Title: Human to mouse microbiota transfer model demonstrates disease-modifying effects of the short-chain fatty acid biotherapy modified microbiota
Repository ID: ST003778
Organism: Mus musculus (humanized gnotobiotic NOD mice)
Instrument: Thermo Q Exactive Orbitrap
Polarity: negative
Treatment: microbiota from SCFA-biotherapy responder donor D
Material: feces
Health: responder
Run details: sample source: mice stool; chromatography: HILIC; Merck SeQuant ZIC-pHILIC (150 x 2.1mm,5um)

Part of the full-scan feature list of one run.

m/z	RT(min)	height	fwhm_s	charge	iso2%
256.1302	9.16	4.1e5	17	-	-
237.1243	9.16	3.7e5	27	-	-
262.0827	9.18	2.2e6	19	-	-
156.0301	9.18	1.5e6	17	-	-
314.1233	9.18	7.8e5	25	-	-
266.1028	9.18	7.5e5	42	-	-
120.0453	9.18	6.1e5	15	-	-
234.0628	9.20	1.8e6	17	-	-
221.0127	9.20	7.9e5	15	-	-
219.7403	9.20	6.1e5	15	-	-
318.0657	9.20	5.4e5	26	-	-
143.0712	9.20	3.5e5	54	-	-
166.0506	9.21	1.9e6	24	-	-
148.0766	9.21	1.2e6	17	-	-
329.0669	9.21	1.1e6	16	-	-
155.0348	9.21	9.8e5	30	-	-
178.0178	9.21	9.7e5	15	-	-
292.0241	9.23	1.6e6	15	-	-
191.0559	9.23	1.5e6	28	-	-
211.0278	9.23	1.1e6	15	-	-
263.0342	9.23	1.0e6	15	-	-
254.9813	9.23	9.9e5	18	-	-
247.0281	9.23	7.3e5	15	-	-
297.0364	9.23	3.7e5	11	-	-
326.1367	9.23	3.4e5	13	-	-
342.1327	9.23	3.4e5	14	-	-
156.0412	9.23	3.4e5	15	-	-
169.0505	9.24	1.3e6	38	-	-
232.0283	9.24	9.0e5	70	-	-
169.0617	9.24	5.9e5	42	-	-
388.1720	9.24	5.2e5	73	-	-
351.1555	9.24	3.5e5	18	-	-
184.0613	9.26	2.4e6	21	-	-
537.1239	9.26	2.0e6	16	1	-
303.0721	9.26	1.4e6	27	-	-
307.0495	9.26	1.4e6	15	-	-
117.0556	9.26	1.3e6	71	-	-
236.1037	9.26	1.1e6	18	-	-
585.0550	9.26	1.0e6	16	1	-
371.2182	9.26	9.2e5	45	-	-
270.0713	9.26	4.2e5	20	-	-
284.0898	9.26	3.7e5	13	-	-
300.1075	9.26	3.5e5	10	-	-
405.1982	9.26	3.4e5	15	-	-
150.0558	9.27	8.9e5	31	-	-
347.1245	9.27	7.8e5	26	-	-
251.0228	9.27	7.1e5	17	-	-
167.0018	9.27	6.5e5	15	-	-
291.0540	9.27	5.9e5	18	-	-
399.1403	9.27	5.8e5	25	-	-
390.0495	9.27	5.3e5	18	-	-
370.1135	9.27	4.9e5	33	-	-
205.0352	9.27	4.5e5	47	-	-
404.6956	9.27	4.0e5	19	-	-
401.1670	9.27	3.7e5	31	-	-
356.1823	9.27	3.5e5	37	-	-
268.0590	9.29	1.8e6	17	2	-
239.1032	9.29	8.3e5	22	-	-
325.0920	9.29	5.6e5	65	-	-
267.0980	9.29	5.6e5	45	-	-
146.0246	9.29	5.0e5	10	-	-
267.1350	9.29	4.7e5	30	-	-
280.0939	9.29	4.5e5	16	-	-
103.0399	9.29	4.3e5	45	-	-
282.0616	9.29	4.1e5	5	-	-
162.0770	9.29	3.6e5	10	-	-
809.3944	9.29	3.4e5	7	-	-
97.0293	9.29	3.4e5	20	-	-
174.0557	9.30	1.8e6	16	-	-
179.0460	9.30	9.4e5	18	-	-
235.0702	9.30	9.0e5	18	-	-
292.5258	9.30	4.5e5	15	-	-
253.0359	9.30	4.0e5	20	-	-
123.0324	9.30	3.6e5	32	-	-
337.0567	9.30	3.4e5	11	-	-
134.0471	9.32	1.9e6	15	-	-
404.1953	9.32	8.9e5	23	-	-
251.1138	9.32	3.4e5	8	-	-
374.1568	9.33	1.0e6	48	-	-
530.1278	9.33	7.8e5	22	-	-
210.0408	9.33	6.6e5	17	-	-
332.0977	9.33	6.2e5	15	-	-
248.0564	9.33	5.7e5	19	-	-
599.1507	9.33	5.4e5	40	-	-
112.0402	9.33	5.0e5	80	-	-
403.1245	9.33	4.7e5	17	-	-
377.1027	9.33	4.4e5	7	-	-
375.1295	9.33	4.2e5	14	-	-
238.0830	9.35	1.5e6	21	-	-
222.9737	9.35	1.4e6	15	-	-
503.1639	9.35	8.8e5	12	1	-
195.0770	9.35	8.1e5	22	-	-
181.0980	9.35	5.2e5	40	-	-
200.0645	9.35	4.7e5	22	-	-
321.0823	9.35	4.2e5	55	-	-
121.0405	9.35	3.8e5	15	-	-
421.1315	9.35	3.4e5	6	-	-
335.0605	9.36	2.5e6	14	1	-
163.0610	9.36	2.3e6	49	1	-
268.0941	9.36	1.9e6	40	-	-
